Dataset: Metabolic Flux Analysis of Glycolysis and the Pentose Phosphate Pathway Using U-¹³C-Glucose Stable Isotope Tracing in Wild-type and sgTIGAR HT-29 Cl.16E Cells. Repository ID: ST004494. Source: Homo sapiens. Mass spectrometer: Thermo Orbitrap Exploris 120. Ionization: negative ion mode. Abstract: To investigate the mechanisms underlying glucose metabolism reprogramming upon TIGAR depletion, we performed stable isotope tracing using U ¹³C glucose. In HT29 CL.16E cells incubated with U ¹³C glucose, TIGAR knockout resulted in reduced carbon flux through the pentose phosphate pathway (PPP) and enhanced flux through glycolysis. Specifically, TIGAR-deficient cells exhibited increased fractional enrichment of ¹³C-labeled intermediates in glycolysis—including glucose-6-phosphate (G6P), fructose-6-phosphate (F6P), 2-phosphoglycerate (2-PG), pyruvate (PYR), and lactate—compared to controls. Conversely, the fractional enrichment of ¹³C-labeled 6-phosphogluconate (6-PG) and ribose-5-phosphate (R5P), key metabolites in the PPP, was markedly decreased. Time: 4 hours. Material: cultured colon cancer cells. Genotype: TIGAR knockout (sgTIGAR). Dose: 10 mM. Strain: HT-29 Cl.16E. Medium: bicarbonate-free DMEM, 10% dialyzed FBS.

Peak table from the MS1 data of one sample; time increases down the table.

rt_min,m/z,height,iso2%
4.70,135.0597,3.3e5,-
4.70,912.3251,2.9e5,-
4.70,257.0431,2.5e5,-
4.70,428.1092,2.4e5,-
4.70,117.0298,2.3e5,-
4.70,595.2015,2.0e5,-
4.70,71.0251,1.9e5,-
4.70,485.2028,1.7e5,-
4.70,112.0517,4.8e5,-
4.70,245.0755,4.0e5,-
4.70,324.0830,1.9e5,-
4.70,191.0195,1.7e5,-
4.71,272.0864,1.1e6,12
4.71,184.0591,4.5e5,-
4.71,209.1547,4.1e5,-
4.71,784.1502,3.4e5,-
4.71,359.1587,2.2e5,-
4.71,133.0143,5.6e5,-
4.71,203.0866,4.8e5,-
4.71,228.0643,4.1e5,-
4.71,103.0594,3.9e5,-
4.71,299.1016,3.2e5,-
4.71,275.0965,2.7e5,-
4.71,135.0210,1.9e5,-
4.71,115.0037,1.9e5,-
4.71,202.0788,8.9e5,-
4.71,84.0455,4.0e5,-
4.71,130.0874,3.9e5,-
4.71,427.0873,3.6e5,-
4.71,425.0807,3.4e5,-
4.71,284.0969,3.2e5,-
4.72,186.0383,1.1e6,-
4.72,192.0229,5.9e5,-
4.72,168.9894,5.3e5,-
4.72,364.1482,4.0e5,-
4.72,144.0279,2.6e5,-
4.72,281.0868,1.6e6,9
4.72,72.0091,1.1e6,-
4.72,446.1515,5.2e5,13
4.72,298.0309,1.9e5,-
4.73,424.5791,9.7e5,-
4.73,237.0801,4.1e5,-
4.73,353.1492,1.9e5,-
4.73,186.0384,1.2e6,-
4.73,458.1919,6.4e5,13
4.74,192.0230,9.9e5,-
4.74,350.0445,2.7e5,-
4.74,161.9940,1.8e5,-
4.75,106.0420,9.6e5,-
4.75,520.1884,5.6e5,11
4.75,194.9059,2.8e5,-
4.75,432.0476,2.4e5,-
4.75,514.0505,2.1e5,-
4.75,268.0414,1.7e5,-
4.76,90.0188,2.4e5,-
4.76,415.1459,7.5e5,-
4.76,475.1669,2.5e5,-
4.77,478.1414,1.2e6,-
4.77,165.0404,5.4e5,-
4.77,451.1225,2.3e5,-
4.78,217.0298,6.8e5,-
4.78,117.0193,4.4e5,-
4.79,87.0087,1.5e6,-
4.79,90.0188,7.2e5,-
4.79,308.0988,1.4e6,-
4.79,319.1357,1.1e6,-
4.79,311.1088,1.1e6,-
4.79,131.0462,9.2e5,-
4.79,286.1239,7.5e5,-
4.79,317.1289,5.8e5,-
4.79,162.0683,4.9e5,-
4.79,113.0357,4.8e5,-
4.79,416.1444,4.8e5,-
4.80,367.1053,6.8e5,-
4.80,404.1046,4.5e5,-
4.80,284.0987,3.3e5,-
4.80,551.0324,3.3e5,-
4.80,129.0194,1.7e5,-
4.80,165.0405,1.1e6,-
4.80,118.0510,7.9e5,-
4.80,117.0194,7.8e5,-
4.80,145.0619,7.8e5,-
4.80,85.0295,5.5e5,-
4.80,125.0245,5.2e5,-
4.80,89.0244,4.6e5,-
4.80,97.0295,2.6e5,-
4.80,71.0138,2.5e5,-
4.80,185.0762,2.4e5,-
4.80,427.0187,2.4e5,-
4.80,124.0074,2.0e5,-
4.80,131.0463,9.3e5,-
4.80,177.0405,7.4e5,18
4.80,159.0299,6.3e5,-
4.80,99.0087,5.0e5,-
4.80,101.0244,4.1e5,-
4.80,656.9967,3.2e5,-
4.80,672.9707,2.6e5,-
4.80,72.9931,2.1e5,-
4.80,263.0125,1.9e5,-
4.80,193.0353,1.8e5,-
